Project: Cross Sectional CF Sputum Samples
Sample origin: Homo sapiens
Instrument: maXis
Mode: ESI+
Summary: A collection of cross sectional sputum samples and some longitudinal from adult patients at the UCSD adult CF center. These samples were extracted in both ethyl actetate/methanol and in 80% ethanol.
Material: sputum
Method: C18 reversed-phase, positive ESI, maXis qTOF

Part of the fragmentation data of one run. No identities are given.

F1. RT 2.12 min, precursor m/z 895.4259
# Mass,RA
96.997,0.18
99.025,0.14
127.057,0.14
155.053,0.22
204.070,0.12
220.047,0.11
244.111,0.19
267.106,0.12
297.107,0.11
325.104,0.11
361.695,0.12
409.223,0.15
438.235,0.13
438.774,0.11
467.220,0.16
467.259,0.12
508.255,0.16
566.254,0.12
566.288,0.13
623.354,0.17
634.280,0.19
652.296,0.21
720.408,0.15
721.403,0.15
874.576,0.12
877.404,0.11
879.431,0.13
895.420,1.00

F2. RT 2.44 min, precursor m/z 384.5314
# Mass,RA
110.035,0.14
120.049,1.00
122.052,0.15
127.057,0.49
143.091,0.21
155.052,0.19
160.021,0.17
168.093,0.15
174.032,0.16
187.083,0.31
195.095,0.15
200.013,0.17
207.093,0.50
213.098,0.14
215.117,0.31
216.119,0.14
221.078,0.18
223.089,0.37
226.140,0.16
230.134,0.18
284.143,0.18
285.070,0.21
285.154,0.15
308.178,0.15
334.088,0.14
337.150,0.15
339.116,0.16
372.148,0.17

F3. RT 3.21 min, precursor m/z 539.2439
# Mass,RA
84.999,0.09
86.058,0.08
110.039,0.14
120.048,0.38
121.055,0.08
129.074,0.10
136.044,0.16
155.052,0.08
177.083,0.07
183.110,0.07
204.081,0.12
205.842,0.08
214.095,0.07
216.107,0.08
224.091,0.09
225.143,0.08
226.098,0.07
231.096,0.21
249.107,0.23
250.108,0.09
263.122,1.00
264.124,0.34
271.874,0.08
278.096,0.11
289.799,0.09
347.389,0.08
354.202,0.08
357.198,0.09

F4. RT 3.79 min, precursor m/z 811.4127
# Mass,RA
205.115,0.11
229.101,0.10
229.136,1.00
230.139,0.22
342.225,0.10
342.252,0.13
343.224,0.12
345.128,0.11
373.137,0.14
373.174,0.10
458.238,0.12
459.232,0.12
486.225,0.16
487.232,0.26
508.205,0.13
508.323,0.13
564.300,0.13
583.972,0.11
596.038,0.11
682.358,0.11
683.348,0.13
694.845,0.16
704.335,0.18
789.939,0.12
808.400,0.34
808.909,0.23
809.410,0.18
811.421,0.40

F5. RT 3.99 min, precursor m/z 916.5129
# Mass,RA
119.971,0.56
185.981,0.70
192.957,0.63
216.996,0.90
226.098,0.60
245.057,1.00
245.119,0.55
249.911,0.93
305.076,0.71
337.073,0.66
349.894,0.59
371.051,0.69
407.295,0.67
444.275,0.64
521.309,0.97
526.223,0.66
558.967,0.58
570.342,0.70
580.269,0.90
611.051,0.62
631.359,0.58
642.331,0.56
708.984,0.73
719.722,0.71
771.852,0.79
824.965,0.59
858.786,0.60
863.289,0.59

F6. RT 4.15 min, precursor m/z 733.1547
# Mass,RA
128.044,0.12
136.044,0.13
147.025,0.14
156.051,0.12
182.092,0.15
183.126,0.12
184.049,1.00
210.994,0.11
227.125,0.14
238.144,0.13
299.119,0.12
362.822,0.13
367.251,0.12
406.184,0.11
408.929,0.12
409.139,0.13
456.930,0.11
465.850,0.12
476.166,0.12
490.241,0.11
522.972,0.12
534.109,0.14
557.774,0.12
589.239,0.13
654.083,0.16
673.788,0.11
692.995,0.11
722.396,0.15

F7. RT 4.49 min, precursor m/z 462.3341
# Mass,RA
96.057,0.13
107.047,0.14
107.067,0.13
140.051,0.13
148.997,0.13
175.017,0.14
244.245,0.15
248.981,0.11
252.259,0.16
253.256,0.32
264.252,0.40
265.231,0.13
266.269,0.14
268.889,0.14
280.254,0.10
281.230,0.13
282.060,0.13
282.266,1.00
283.060,0.13
283.269,0.32
284.895,0.11
285.275,0.10
286.926,0.13
310.086,0.13
339.028,0.17
342.187,0.15
377.154,0.18
421.993,0.13

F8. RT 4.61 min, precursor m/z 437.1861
# Mass,RA
54.002,0.06
110.040,0.08
111.056,0.05
119.058,0.05
120.058,0.06
135.049,0.08
137.081,0.06
146.046,0.05
159.091,0.06
173.084,0.05
201.890,0.06
217.069,0.05
229.065,0.06
251.009,0.07
255.037,0.06
258.149,0.06
259.084,0.07
282.261,0.07
302.809,0.05
302.857,0.08
303.105,0.30
304.110,0.07
307.016,0.06
332.203,0.05
341.173,0.06
363.121,0.06
407.788,0.06
437.187,1.00

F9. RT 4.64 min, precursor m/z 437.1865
# Mass,RA
98.947,0.02
107.014,0.02
107.053,0.02
119.055,0.05
120.058,0.06
124.960,0.03
135.050,0.02
136.051,0.02
149.045,0.02
157.041,0.03
161.069,0.02
162.924,0.02
163.028,0.02
202.088,0.02
232.832,0.03
259.077,0.05
303.105,0.14
304.106,0.06
309.351,0.02
337.102,0.03
339.215,0.02
364.942,0.02
384.848,0.02
399.247,0.02
407.182,0.02
419.163,0.02
422.066,0.02
437.186,1.00

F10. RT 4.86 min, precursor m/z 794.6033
# Mass,RA
107.057,0.05
123.044,0.04
138.098,0.04
146.953,0.05
162.929,0.05
166.039,0.07
176.108,0.05
184.005,0.07
184.049,1.00
185.055,0.07
194.984,0.05
212.096,0.04
227.095,0.05
243.118,0.05
262.090,0.04
437.186,0.11
437.309,0.04
438.192,0.10
465.147,0.05
512.064,0.05
605.551,0.07
606.559,0.09
648.487,0.05
691.164,0.05
732.495,0.05
740.406,0.05
791.185,0.05
794.609,0.08

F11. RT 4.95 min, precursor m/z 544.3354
# Mass,RA
86.058,0.09
93.033,0.10
98.945,0.11
104.074,0.40
109.066,0.09
119.054,0.16
133.038,0.09
134.975,0.09
135.088,0.10
146.955,0.21
163.996,0.11
172.998,0.10
184.051,1.00
207.984,0.09
227.005,0.10
268.110,0.09
318.928,0.10
337.266,0.09
338.260,0.11
344.069,0.09
345.202,0.09
359.253,0.09
393.082,0.09
483.242,0.37
484.246,0.22
485.195,0.18
485.284,0.10
503.222,0.10

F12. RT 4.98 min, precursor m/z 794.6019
# Mass,RA
80.941,0.04
96.006,0.05
99.076,0.04
102.017,0.05
163.986,0.04
184.049,1.00
185.056,0.12
265.234,0.04
314.266,0.05
323.142,0.10
339.270,0.04
340.290,0.04
363.136,0.05
375.206,0.04
420.222,0.04
437.190,0.09
501.062,0.04
605.544,0.08
606.543,0.06
606.575,0.07
616.246,0.04
663.435,0.04
692.539,0.04
735.515,0.09
774.107,0.04
791.560,0.05
792.585,0.06
794.602,0.11

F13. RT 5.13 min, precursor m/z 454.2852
# Mass,RA
67.071,0.12
82.038,0.15
84.989,0.12
85.068,0.16
95.052,0.12
98.948,0.17
105.040,0.11
120.896,0.14
121.080,0.19
134.975,0.11
135.086,0.13
137.027,0.13
154.056,0.12
154.984,0.19
205.061,0.11
225.098,0.12
239.219,0.15
239.243,0.16
265.095,0.14
278.200,0.11
282.263,0.55
283.261,0.12
302.131,0.14
313.260,1.00
313.295,0.30
313.348,0.12
314.262,0.38
373.038,0.11

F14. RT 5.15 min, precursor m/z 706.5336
# Mass,RA
86.054,0.06
101.025,0.06
104.074,0.15
146.958,0.07
183.910,0.07
184.050,1.00
185.054,0.19
185.079,0.06
202.062,0.07
262.077,0.06
282.264,0.06
283.177,0.07
307.170,0.06
339.282,0.13
349.162,0.06
378.189,0.07
432.219,0.06
437.180,0.07
459.239,0.16
460.250,0.08
496.337,0.07
518.316,0.38
519.319,0.06
552.486,0.06
594.244,0.10
604.254,0.06
658.345,0.07
670.494,0.06

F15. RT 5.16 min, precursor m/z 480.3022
# Mass,RA
68.087,0.11
81.030,0.10
97.071,0.11
109.070,0.14
117.040,0.09
121.067,0.11
122.076,0.11
123.087,0.12
149.104,0.10
155.111,0.11
176.977,0.10
209.132,0.11
216.049,0.11
231.109,0.09
233.087,0.09
251.160,0.10
270.260,0.10
308.281,0.13
325.067,0.09
337.093,0.17
337.277,0.12
339.138,0.09
339.278,1.00
340.281,0.41
341.295,0.15
421.327,0.13
431.673,0.11
437.200,0.11

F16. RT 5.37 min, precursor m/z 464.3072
# Mass,RA
76.093,0.09
77.903,0.07
81.027,0.08
84.042,0.08
95.050,0.07
98.950,0.14
121.071,0.07
123.986,0.06
138.100,0.07
154.984,0.29
181.007,0.08
181.149,0.07
188.042,0.08
241.080,0.08
291.269,0.07
292.284,1.00
292.330,0.17
293.288,0.21
310.296,0.35
311.301,0.07
318.147,0.07
337.102,0.07
340.014,0.07
385.328,0.08
390.270,0.16
430.270,0.07
446.308,0.09
464.306,0.11

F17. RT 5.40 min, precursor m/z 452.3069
# Mass,RA
84.042,0.15
97.067,0.10
98.949,0.13
107.014,0.12
126.948,0.11
128.055,0.09
132.964,0.11
135.991,0.10
154.983,0.09
162.918,0.09
162.984,0.09
170.001,0.10
181.074,0.12
185.106,0.11
197.024,0.12
204.154,0.11
261.173,0.11
280.286,1.00
280.338,0.11
281.290,0.14
298.294,0.75
305.131,0.09
337.259,0.09
337.365,0.09
363.247,0.10
378.253,0.09
434.289,0.18
450.279,0.13

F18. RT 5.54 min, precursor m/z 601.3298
# Mass,RA
86.064,0.06
95.064,0.06
97.061,0.06
98.945,0.12
110.003,0.06
120.940,0.07
123.089,0.06
134.973,0.11
154.982,0.19
174.006,0.07
198.980,0.06
249.267,0.07
251.245,0.06
261.017,0.11
267.254,0.06
299.979,0.06
302.124,0.06
305.753,0.07
317.051,0.07
321.147,0.06
335.062,0.09
341.292,1.00
342.298,0.31
343.297,0.07
351.890,0.06
411.305,0.06
429.306,0.12
553.299,0.06

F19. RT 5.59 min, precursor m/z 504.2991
# Mass,RA
85.066,0.08
119.013,0.09
121.036,0.08
122.038,0.08
133.052,0.07
145.967,0.12
149.070,0.07
155.040,0.08
165.067,0.09
179.083,0.07
194.980,0.11
209.092,0.07
218.096,0.08
227.152,0.08
231.176,0.08
292.229,0.07
341.295,0.47
342.297,0.12
371.691,0.07
381.286,0.09
407.696,0.08
443.240,0.33
461.198,0.07
461.256,1.00
462.261,0.31
463.263,0.11
501.164,0.08
504.302,0.09

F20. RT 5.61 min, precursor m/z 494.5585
# Mass,RA
125.995,0.06
127.058,0.06
129.074,0.08
167.956,0.06
173.835,0.05
192.079,0.06
201.046,0.06
219.128,0.05
234.020,0.05
242.270,0.15
256.268,0.08
270.294,0.06
276.228,0.04
282.291,0.07
284.255,0.06
312.309,0.05
319.052,0.05
333.832,0.05
339.270,0.06
353.208,0.07
355.273,0.05
383.204,0.05
412.794,0.05
419.342,0.05
437.833,0.06
441.234,0.07
492.912,0.05
494.557,1.00

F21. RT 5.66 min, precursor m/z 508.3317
# Mass,RA
89.026,0.18
117.060,0.19
118.052,0.19
121.072,0.19
123.984,0.28
125.065,0.24
136.084,0.22
137.065,0.23
137.106,0.20
155.042,0.19
210.129,0.25
212.003,0.21
232.069,0.18
233.103,0.23
252.244,0.18
265.085,0.20
279.742,0.19
327.181,0.19
336.312,0.44
338.710,0.19
339.283,0.21
362.225,0.18
367.312,0.90
368.314,0.35
402.990,0.21
407.295,0.19
506.551,0.20
508.325,1.00

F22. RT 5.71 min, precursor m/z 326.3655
# Mass,RA
105.034,0.03
120.984,0.03
121.981,0.04
130.038,0.03
131.020,0.04
133.039,0.04
161.951,0.03
162.069,0.03
165.027,0.04
165.165,0.02
184.183,0.10
185.903,0.03
186.197,0.41
186.231,0.03
187.203,0.03
188.203,0.03
206.104,0.03
212.811,0.04
216.016,0.04
226.146,0.03
231.061,0.03
264.251,0.03
284.292,0.03
292.173,0.04
297.855,0.02
324.194,0.03
324.315,0.02
326.365,1.00

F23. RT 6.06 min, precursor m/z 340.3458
# Mass,RA
88.041,0.16
91.013,0.15
97.067,0.11
104.999,0.09
111.011,0.13
119.052,0.16
137.102,0.16
139.046,0.09
140.079,0.13
144.039,0.17
155.057,0.12
175.044,0.20
188.949,0.14
193.037,0.09
199.084,0.15
214.078,0.12
217.079,0.13
259.144,0.13
274.875,0.07
278.281,0.08
296.137,0.14
302.263,0.11
314.975,0.16
338.371,0.11
340.346,1.00

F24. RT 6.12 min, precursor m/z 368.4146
# Mass,RA
79.955,0.08
134.067,0.09
166.915,0.09
172.097,0.08
199.196,0.07
224.139,0.12
262.235,0.13
267.249,0.07
282.264,0.06
283.127,0.07
324.316,0.17
324.349,0.11
325.326,0.08
332.312,0.06
336.205,0.06
349.188,0.06
361.177,0.10
366.125,0.12
366.399,0.06
366.741,0.05
368.414,1.00

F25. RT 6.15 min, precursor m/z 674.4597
# Mass,RA
107.015,0.07
149.033,0.08
161.031,0.06
184.051,0.29
219.153,0.15
267.107,1.00
268.110,0.17
285.116,0.07
323.173,0.93
324.176,0.32
379.239,0.13
380.240,0.07
415.166,0.43
416.173,0.07
417.177,0.04
433.179,0.53
434.181,0.13
459.268,0.04
471.232,0.38
472.234,0.12
489.241,0.19
490.247,0.12
527.298,0.44
528.295,0.14
545.306,0.10
546.311,0.07
583.350,0.06
639.417,0.04

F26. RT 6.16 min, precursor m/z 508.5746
# Mass,RA
161.084,0.07
177.088,0.07
189.104,0.05
223.036,0.06
242.267,0.06
254.271,0.06
255.286,0.06
256.249,0.05
257.310,0.05
272.235,0.05
282.104,0.07
284.286,0.08
290.050,0.06
295.192,0.05
297.087,0.05
298.288,0.06
308.134,0.06
338.363,0.06
381.759,0.06
393.390,0.05
394.309,0.06
448.265,0.06
460.443,0.06
461.024,0.06
480.257,0.06
506.457,0.05
506.568,0.12
508.574,1.00

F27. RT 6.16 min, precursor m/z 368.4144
# Mass,RA
116.074,0.09
119.054,0.07
125.042,0.10
136.086,0.07
150.113,0.06
156.054,0.07
156.114,0.09
183.159,0.05
201.052,0.08
204.063,0.07
210.261,0.07
222.947,0.06
249.242,0.05
252.138,0.09
254.261,0.06
255.095,0.06
266.271,0.07
283.820,0.10
285.285,0.06
299.061,0.09
309.138,0.06
324.313,0.14
325.315,0.04
350.308,0.05
354.323,0.05
365.912,0.05
366.357,0.08
368.414,1.00

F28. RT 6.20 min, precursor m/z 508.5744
# Mass,RA
99.007,0.05
115.055,0.04
137.037,0.05
173.003,0.06
174.064,0.05
193.065,0.04
200.107,0.11
212.067,0.05
223.021,0.05
238.128,0.10
239.133,0.05
241.210,0.05
254.296,0.05
256.281,0.05
270.298,0.06
284.302,0.08
296.306,0.05
315.268,0.05
335.134,0.06
335.258,0.05
352.295,0.07
363.236,0.05
390.745,0.05
400.213,0.05
428.071,0.05
505.728,0.05
506.522,0.06
508.574,1.00

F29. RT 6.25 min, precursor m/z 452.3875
# Mass,RA
89.025,1.00
95.023,0.79
109.073,0.74
112.968,0.75
126.107,0.83
133.053,0.75
133.074,0.92
136.047,0.81
142.091,0.67
165.065,0.70
170.131,0.71
177.141,0.58
182.092,0.66
189.140,0.69
191.086,0.66
203.169,0.81
228.250,0.55
239.125,0.72
254.267,0.58
258.223,0.79
306.696,0.81
391.165,0.61
423.256,0.65
433.414,0.59
436.482,0.57
450.266,0.72
450.300,0.57
450.498,0.57

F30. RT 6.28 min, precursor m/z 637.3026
# Mass,RA
65.936,0.11
109.066,0.10
112.906,0.09
147.089,0.19
184.050,0.11
223.027,0.12
260.984,0.11
296.098,0.16
313.185,0.11
323.210,0.09
336.278,0.11
337.014,0.61
338.020,0.17
355.019,0.11
359.302,0.10
393.076,0.41
393.212,0.10
417.151,0.13
466.718,0.11
505.328,0.11
525.171,0.23
565.255,0.09
579.456,0.10
580.011,0.09
581.239,1.00
582.248,0.25
623.324,0.12
637.294,0.30
